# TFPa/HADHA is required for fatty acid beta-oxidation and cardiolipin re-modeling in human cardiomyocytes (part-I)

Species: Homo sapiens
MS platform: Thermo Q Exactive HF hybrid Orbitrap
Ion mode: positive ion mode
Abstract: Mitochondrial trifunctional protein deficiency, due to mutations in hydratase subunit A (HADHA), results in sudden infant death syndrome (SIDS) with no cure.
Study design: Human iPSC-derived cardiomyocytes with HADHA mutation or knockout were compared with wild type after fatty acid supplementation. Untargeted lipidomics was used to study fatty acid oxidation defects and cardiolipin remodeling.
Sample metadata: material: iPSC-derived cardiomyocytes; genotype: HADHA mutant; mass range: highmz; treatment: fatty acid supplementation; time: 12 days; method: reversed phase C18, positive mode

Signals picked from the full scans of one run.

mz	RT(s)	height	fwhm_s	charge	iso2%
1540.0810	329	1.6e6	7	-	-
1574.3046	329	1.0e6	4	-	-
1969.4511	329	9.3e5	5	1	80
1516.0889	329	8.8e5	5	1	-
1567.1114	329	7.9e5	9	-	-
1573.5042	329	7.5e5	2	-	-
1618.1691	329	7.0e5	2	1	-
1524.1334	329	3.6e6	4	1	56
1535.1872	329	2.6e6	6	-	-
1587.1446	329	1.3e6	6	-	-
1584.1053	331	2.9e6	5	1	-
1534.1885	331	2.5e6	6	-	-
1588.1371	331	1.2e6	3	1	-
1498.1228	331	9.7e5	5	1	-
1509.1680	331	7.3e5	4	-	-
1545.1009	331	1.5e6	3	-	-
1580.1898	332	1.8e7	4	1	54
1556.1648	332	7.3e6	8	1	-
1486.1058	332	3.0e6	3	-	-
1516.0878	332	1.7e6	4	1	94
1476.0782	332	8.2e5	3	1	-
1599.2126	333	2.1e7	4	1	19
1512.1331	333	8.1e6	4	1	43
1468.0722	333	1.7e6	4	1	-
1576.1985	333	2.4e6	3	-	-
1504.1345	334	2.2e7	4	1	46
1478.1161	334	5.0e6	4	1	42
1444.0730	334	2.8e6	4	1	46
1606.2129	334	2.8e6	5	1	50
1526.1218	334	2.0e6	4	1	-
1436.0664	334	1.1e7	3	1	45
1508.0850	334	5.1e6	6	1	-
1283.8198	334	3.2e6	5	1	26
1560.1917	334	1.8e6	3	1	-
1456.0740	335	1.7e6	4	1	73
1305.8006	335	1.5e6	3	1	31
1530.1458	335	7.2e6	6	1	35
1309.8348	335	1.1e6	5	1	47
1576.1209	335	9.4e5	2	-	-
1626.2287	335	8.9e5	5	1	-
